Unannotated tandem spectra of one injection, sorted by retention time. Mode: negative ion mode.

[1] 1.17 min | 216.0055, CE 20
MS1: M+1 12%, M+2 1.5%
<peaks>
132.0225,100.0
188.0137,38.9
160.0095,15.3
104.0237,9.8
201.8379,8.3
118.0072,6.6
115.0165,5.2
133.0181,4.5
117.9961,4.3
130.9014,4.0
147.8910,3.7
166.8794,3.5
187.0407,3.4
104.0363,3.3
</peaks>

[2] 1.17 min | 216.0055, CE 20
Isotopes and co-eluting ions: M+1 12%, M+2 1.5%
<peaks>
132.0183,100.0
188.0115,67.8
181.8727,55.6
166.8660,32.3
104.0279,21.5
116.0280,14.4
115.0197,12.2
160.0208,10.3
201.8447,9.9
178.9167,9.6
201.8258,8.3
133.0278,8.0
116.0229,5.9
131.0128,5.7
159.0007,5.1
178.9004,5.1
189.0163,4.7
187.0003,4.2
164.8642,4.1
160.1376,3.4
181.9083,3.3
</peaks>

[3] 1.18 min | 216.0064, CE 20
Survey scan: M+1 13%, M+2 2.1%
<peaks>
132.0226,100.0
188.0134,50.0
166.8652,36.2
116.0188,22.5
104.0238,14.8
188.0258,14.0
115.0208,12.7
130.0118,12.5
147.8902,9.8
131.0138,9.6
216.0059,8.2
187.9928,6.7
118.9066,4.9
189.0133,4.5
105.9969,3.6
104.0314,3.5
116.0349,3.3
</peaks>

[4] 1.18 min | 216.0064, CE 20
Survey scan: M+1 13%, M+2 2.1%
<peaks>
132.0222,100.0
188.0089,34.7
166.8615,27.5
133.0236,12.3
201.8388,8.8
159.0040,7.2
116.0292,6.5
160.0123,6.5
199.8423,5.8
202.8367,5.5
115.0228,4.5
</peaks>

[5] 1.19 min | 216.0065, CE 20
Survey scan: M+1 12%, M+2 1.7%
<peaks>
132.0209,100.0
166.8687,75.8
189.0230,22.9
188.0093,18.6
104.0270,14.4
104.0343,10.7
133.0229,9.4
160.0117,7.3
148.0483,6.4
105.0297,5.4
115.0124,4.7
117.9338,4.5
196.9209,4.1
118.0028,3.9
115.0211,3.8
201.8237,3.8
164.8656,3.6
</peaks>

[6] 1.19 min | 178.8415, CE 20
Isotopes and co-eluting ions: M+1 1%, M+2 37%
<peaks>
139.0187,100.0
</peaks>

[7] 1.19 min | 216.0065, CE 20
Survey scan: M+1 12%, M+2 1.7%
<peaks>
132.0227,100.0
201.8366,63.6
188.0070,63.1
216.0096,58.4
166.8658,49.2
131.0208,39.5
183.8748,36.4
133.0194,32.3
186.9986,18.5
188.0249,17.9
184.8737,16.4
104.0877,15.9
147.8902,15.4
104.0334,13.8
132.0124,13.3
178.8975,12.3
115.0124,9.7
115.0189,9.2
189.0125,9.2
</peaks>

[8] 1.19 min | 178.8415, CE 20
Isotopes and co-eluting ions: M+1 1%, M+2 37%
<peaks>
134.0417,100.0
137.0199,63.6
</peaks>

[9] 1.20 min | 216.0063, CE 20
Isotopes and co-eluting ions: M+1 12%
<peaks>
132.0194,100.0
188.0127,50.3
201.8326,40.9
160.0136,39.6
166.8595,31.1
188.0027,18.4
198.9082,9.1
125.8657,6.6
132.0513,6.3
</peaks>

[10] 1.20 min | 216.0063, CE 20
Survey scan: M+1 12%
<peaks>
132.0226,100.0
166.8654,87.6
201.8331,20.3
106.0053,15.7
198.9147,11.1
106.0431,6.5
201.7993,6.5
147.8673,6.2
189.0133,6.2
</peaks>

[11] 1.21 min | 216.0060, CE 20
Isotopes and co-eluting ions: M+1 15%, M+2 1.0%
<peaks>
166.8716,100.0
188.0131,100.0
166.8591,48.5
133.0230,26.0
177.0306,20.1
184.8688,20.1
132.0162,16.6
187.9977,13.6
183.8708,13.0
189.0238,10.7
</peaks>

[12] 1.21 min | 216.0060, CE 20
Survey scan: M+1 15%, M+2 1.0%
<peaks>
188.0105,100.0
166.8635,52.4
132.0197,43.5
201.8336,33.3
144.9018,26.5
201.8486,24.5
147.8932,24.5
</peaks>

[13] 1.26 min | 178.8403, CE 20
<peaks>
115.9263,100.0
156.0632,41.2
132.9296,39.2
</peaks>

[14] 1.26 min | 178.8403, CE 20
<peaks>
178.8421,100.0
123.6206,25.7
</peaks>

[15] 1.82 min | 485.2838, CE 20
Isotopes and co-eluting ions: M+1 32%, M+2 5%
<peaks>
485.2864,100.0
469.2614,11.3
470.2689,8.7
470.2388,3.6
421.3121,3.3
280.1159,1.8
413.1974,1.0
281.1434,0.9
168.9240,0.7
173.0967,0.7
316.0859,0.6
349.2439,0.6
405.2877,0.6
365.2547,0.6
478.3217,0.6
456.2287,0.5
472.2789,0.5
471.7346,0.5
</peaks>

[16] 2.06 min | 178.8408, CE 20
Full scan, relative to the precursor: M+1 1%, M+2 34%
<peaks>
159.8850,100.0
163.1091,22.5
131.8417,20.2
142.8665,20.2
</peaks>

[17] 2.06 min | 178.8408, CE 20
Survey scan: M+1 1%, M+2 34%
<peaks>
103.9184,100.0
147.8883,61.0
</peaks>

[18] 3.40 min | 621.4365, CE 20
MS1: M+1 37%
<peaks>
322.5078,100.0
</peaks>

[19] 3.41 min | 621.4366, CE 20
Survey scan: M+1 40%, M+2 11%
<peaks>
410.0665,100.0
320.7151,96.3
322.7349,81.5
621.4423,81.5
</peaks>

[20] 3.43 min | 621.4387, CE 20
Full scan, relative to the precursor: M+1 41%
<peaks>
621.4425,100.0
611.4371,81.2
176.8532,54.7
544.9672,43.8
564.4182,42.2
164.8623,35.9
</peaks>

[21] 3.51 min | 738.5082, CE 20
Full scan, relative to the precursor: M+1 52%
<peaks>
279.2354,100.0
738.5134,54.8
280.2359,23.0
281.2476,4.4
277.2238,4.0
</peaks>

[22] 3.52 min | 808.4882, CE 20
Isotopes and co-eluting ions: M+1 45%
<peaks>
215.9719,100.0
377.1071,39.4
279.2258,34.4
</peaks>

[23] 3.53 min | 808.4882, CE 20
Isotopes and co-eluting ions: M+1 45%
<peaks>
808.5036,100.0
</peaks>

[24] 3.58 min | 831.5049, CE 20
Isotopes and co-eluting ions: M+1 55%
<peaks>
831.5121,100.0
277.2199,20.1
255.2361,18.5
241.0136,13.1
391.2184,7.6
152.9967,5.4
392.2403,4.9
256.2447,4.5
257.2440,4.1
279.2360,4.0
409.2405,3.2
275.2026,2.6
553.2864,2.6
391.2357,2.4
223.0040,1.9
554.2907,1.9
241.0327,1.9
297.0343,1.8
168.8103,1.6
575.2467,1.5
315.0390,1.3
389.2145,1.3
410.2363,1.2
593.2843,1.1
398.3411,1.0
418.3502,1.0
553.1580,0.8
243.0279,0.7
267.2037,0.7
572.2824,0.7
393.2397,0.6
</peaks>

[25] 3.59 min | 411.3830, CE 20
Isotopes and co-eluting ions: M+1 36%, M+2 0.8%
<peaks>
411.3878,100.0
408.8378,4.8
161.0184,3.3
363.3438,3.1
365.3790,2.3
</peaks>

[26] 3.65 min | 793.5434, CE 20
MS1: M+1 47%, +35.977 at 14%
<peaks>
526.8623,100.0
793.5441,97.8
732.5400,31.2
730.5147,26.1
191.9351,18.1
619.3704,18.1
568.5224,17.4
275.1931,16.7
647.9483,15.2
413.4829,14.5
281.9192,13.0
600.3999,13.0
</peaks>

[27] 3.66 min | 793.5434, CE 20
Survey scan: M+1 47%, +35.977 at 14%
<peaks>
793.5427,100.0
768.6832,33.7
524.2386,13.6
736.4867,12.7
178.8782,11.1
492.1457,8.8
656.3636,6.4
268.2168,5.7
730.5292,5.1
404.1360,4.9
153.9553,4.7
735.9779,4.7
226.9331,4.5
442.1252,3.9
495.1528,3.9
</peaks>

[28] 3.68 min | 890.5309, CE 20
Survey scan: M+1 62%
<peaks>
158.9754,100.0
159.9837,11.1
100.9319,6.7
101.9347,4.0
158.8277,4.0
577.3975,3.8
833.5237,3.8
</peaks>

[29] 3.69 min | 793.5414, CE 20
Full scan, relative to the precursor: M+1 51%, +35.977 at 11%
<peaks>
251.2099,100.0
277.2263,68.8
202.1066,38.0
513.3096,26.9
327.2812,26.0
241.0073,19.7
152.9968,15.9
249.1747,13.0
793.5302,12.0
326.2800,9.6
280.2434,9.1
</peaks>

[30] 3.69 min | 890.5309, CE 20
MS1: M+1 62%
<peaks>
553.2828,100.0
888.5630,70.6
834.5372,67.6
158.9824,52.9
</peaks>

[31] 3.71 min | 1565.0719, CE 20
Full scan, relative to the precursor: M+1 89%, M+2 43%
<peaks>
833.5213,100.0
834.5237,29.3
1565.0762,5.8
833.7354,3.8
</peaks>

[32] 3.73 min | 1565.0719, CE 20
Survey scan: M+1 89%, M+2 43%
<peaks>
833.5164,100.0
834.5149,27.0
1565.0742,3.2
</peaks>

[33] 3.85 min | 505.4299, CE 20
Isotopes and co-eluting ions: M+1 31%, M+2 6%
<peaks>
505.4328,100.0
461.4429,45.2
462.4471,30.9
462.4251,11.8
422.3965,7.3
465.4192,5.7
462.4997,5.5
421.3930,5.2
421.4257,4.8
293.2993,4.7
463.4241,4.5
418.4144,4.2
391.4234,3.6
426.9930,3.2
465.4645,2.7
247.8109,2.6
463.3950,2.3
417.7563,2.2
443.4246,2.2
434.4441,2.1
431.3776,2.0
391.3752,1.9
459.4252,1.9
465.7181,1.9
139.8484,1.8
461.5020,1.7
</peaks>

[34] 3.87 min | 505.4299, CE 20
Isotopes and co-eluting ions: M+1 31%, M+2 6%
<peaks>
461.4349,100.0
462.4449,82.5
461.4738,29.5
433.4373,16.5
135.0415,13.4
421.4013,12.8
431.4205,10.7
391.3999,8.6
459.4165,8.3
463.4001,7.4
316.7725,7.1
441.3994,7.1
433.4651,5.4
443.4275,5.4
</peaks>

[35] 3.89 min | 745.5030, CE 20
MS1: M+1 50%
<peaks>
279.2378,100.0
255.2352,99.5
745.4945,99.4
280.2362,42.4
256.2363,32.3
281.2579,25.4
253.2188,19.2
152.9929,16.3
465.2736,15.6
509.3213,13.2
283.2595,9.8
171.0042,8.5
282.2393,7.8
391.2171,6.9
201.1450,6.2
438.0382,6.0
277.2146,5.3
510.2746,4.9
703.4135,4.5
507.2587,4.2
483.3058,4.0
279.1598,3.3
</peaks>

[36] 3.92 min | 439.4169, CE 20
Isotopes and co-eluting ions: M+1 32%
<peaks>
439.4211,100.0
393.4110,5.6
421.4084,2.9
437.4018,2.0
394.4175,1.0
</peaks>

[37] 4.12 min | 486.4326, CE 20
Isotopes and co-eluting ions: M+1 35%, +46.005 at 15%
<peaks>
486.4315,100.0
366.3748,26.5
367.3863,10.4
367.3726,6.2
106.0448,4.2
469.2521,3.0
410.3182,1.7
</peaks>

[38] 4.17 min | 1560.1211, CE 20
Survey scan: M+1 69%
<peaks>
802.5657,100.0
742.5405,96.1
743.5381,42.0
803.5591,31.6
1560.1095,23.1
279.2302,5.5
1500.0959,5.1
</peaks>

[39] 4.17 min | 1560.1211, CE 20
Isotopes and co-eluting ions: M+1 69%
<peaks>
742.5411,100.0
802.5610,94.2
803.5668,44.5
1560.1210,25.3
743.5455,19.9
279.2330,10.5
743.8306,8.2
</peaks>

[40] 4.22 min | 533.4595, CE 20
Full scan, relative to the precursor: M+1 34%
<peaks>
533.4619,100.0
489.4695,54.7
490.4764,29.6
491.4787,6.5
461.4788,5.4
419.4414,5.3
491.4399,4.6
492.4542,2.8
472.4661,2.7
445.4506,2.2
471.4589,2.2
450.4474,1.8
460.4842,1.8
529.9036,1.8
419.7585,1.7
449.4339,1.7
406.1725,1.7
</peaks>

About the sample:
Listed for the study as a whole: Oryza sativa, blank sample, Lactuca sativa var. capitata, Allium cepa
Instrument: Waters Xevo G2 Q-Tof
Run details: tissue: flower bud, flower; organism: Glehnia littoralis
Data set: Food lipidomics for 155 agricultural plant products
